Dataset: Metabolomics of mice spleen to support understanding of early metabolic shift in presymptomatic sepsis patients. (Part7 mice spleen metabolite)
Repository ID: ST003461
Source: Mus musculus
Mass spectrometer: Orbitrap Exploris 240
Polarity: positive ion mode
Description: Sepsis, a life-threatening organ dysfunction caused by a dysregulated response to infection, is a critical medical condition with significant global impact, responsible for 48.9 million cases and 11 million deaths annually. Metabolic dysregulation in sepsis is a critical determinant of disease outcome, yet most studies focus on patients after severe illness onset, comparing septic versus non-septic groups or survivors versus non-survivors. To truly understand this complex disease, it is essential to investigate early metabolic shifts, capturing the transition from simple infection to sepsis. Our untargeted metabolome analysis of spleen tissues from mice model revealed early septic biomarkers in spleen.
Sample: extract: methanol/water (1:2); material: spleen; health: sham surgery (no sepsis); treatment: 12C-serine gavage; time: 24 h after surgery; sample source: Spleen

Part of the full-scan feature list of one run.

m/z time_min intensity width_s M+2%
661.316 5.31 1.1e6 3 -
346.197 5.31 8.1e5 3 -
235.111 5.31 7.0e5 3 -
229.663 5.31 7.0e5 2 -
387.272 5.31 4.6e5 3 -
469.965 5.31 2.9e5 3 -
472.240 5.31 2.9e5 3 -
746.395 5.31 2.9e5 3 -
239.137 5.32 2.7e6 3 -
320.175 5.32 1.8e6 3 -
551.323 5.32 1.3e6 3 -
455.284 5.32 1.2e6 3 -
118.086 5.32 1.2e6 78 -
560.286 5.32 9.6e5 3 -
367.884 5.32 5.5e5 3 -
218.152 5.32 5.5e5 3 -
483.286 5.32 5.0e5 3 -
361.245 5.32 4.6e5 3 -
317.079 5.32 4.4e5 3 -
414.271 5.32 4.3e5 3 -
73.084 5.32 4.3e5 3 -
199.144 5.32 4.2e5 3 -
488.283 5.32 3.2e5 3 -
724.230 5.33 2.5e6 3 -
723.629 5.33 1.6e6 3 -
724.431 5.33 1.4e6 3 -
749.634 5.33 1.3e6 4 -
749.434 5.33 1.2e6 4 -
603.526 5.33 9.9e5 3 -
904.535 5.33 9.3e5 3 -
617.361 5.33 9.3e5 3 -
603.359 5.33 8.2e5 4 -
740.231 5.33 7.0e5 3 -
749.233 5.33 6.5e5 3 -
750.035 5.33 6.4e5 4 -
936.540 5.33 5.7e5 4 -
936.790 5.33 5.4e5 4 -
375.239 5.33 5.1e5 3 -
904.284 5.33 3.6e5 4 -
617.027 5.33 3.1e5 3 -
255.111 5.33 2.9e5 3 -
317.182 5.33 2.9e5 5 -
375.188 5.34 1.6e6 3 -
116.071 5.34 1.4e6 4 -
388.256 5.34 1.3e6 3 -
539.326 5.34 1.2e6 3 -
153.041 5.34 1.0e6 3 -
740.632 5.34 1.0e6 3 -
740.431 5.34 9.4e5 4 -
617.194 5.34 9.0e5 3 -
904.785 5.34 8.9e5 3 -
749.835 5.34 8.5e5 4 -
543.998 5.34 8.1e5 3 -
192.138 5.34 7.8e5 5 -
740.833 5.34 7.3e5 3 -
518.265 5.34 5.9e5 3 -
452.740 5.34 5.5e5 3 -
603.192 5.34 5.2e5 4 -
430.278 5.34 4.5e5 3 -
741.033 5.34 4.3e5 3 -
274.140 5.34 4.3e5 3 -
462.785 5.34 4.0e5 3 -
193.131 5.34 3.7e5 3 -
713.621 5.34 3.1e5 3 -
808.485 5.34 3.1e5 3 -
718.147 5.34 2.9e5 3 -
359.229 5.35 2.3e6 3 -
391.183 5.35 1.2e6 3 -
363.753 5.35 1.2e6 3 -
776.462 5.35 1.1e6 3 -
297.108 5.35 1.0e6 3 -
350.219 5.35 9.4e5 3 -
292.169 5.35 7.5e5 3 -
311.124 5.35 7.4e5 3 -
293.113 5.35 6.4e5 3 -
389.251 5.35 5.8e5 3 -
373.256 5.35 5.7e5 2 -
347.192 5.35 5.4e5 3 -
130.086 5.35 4.6e5 3 -
501.266 5.35 3.7e5 3 -
397.219 5.35 3.6e5 3 -
381.213 5.35 3.2e5 5 -
434.730 5.35 3.1e5 3 -
389.203 5.35 2.9e5 3 -
628.505 5.35 2.9e5 3 -
267.643 5.36 2.8e6 3 -
201.123 5.36 2.4e6 3 -
534.278 5.36 2.0e6 3 -
279.134 5.36 1.5e6 3 -
316.127 5.36 1.2e6 3 -
782.416 5.36 6.4e5 2 -
373.281 5.36 5.8e5 2 -
572.324 5.36 5.5e5 3 -
235.658 5.36 5.3e5 3 -
594.685 5.36 4.8e5 3 -
377.714 5.36 4.0e5 3 -
470.309 5.36 3.8e5 3 -
520.772 5.37 2.4e6 3 -
499.239 5.37 1.4e6 3 -
531.176 5.37 6.3e5 3 -
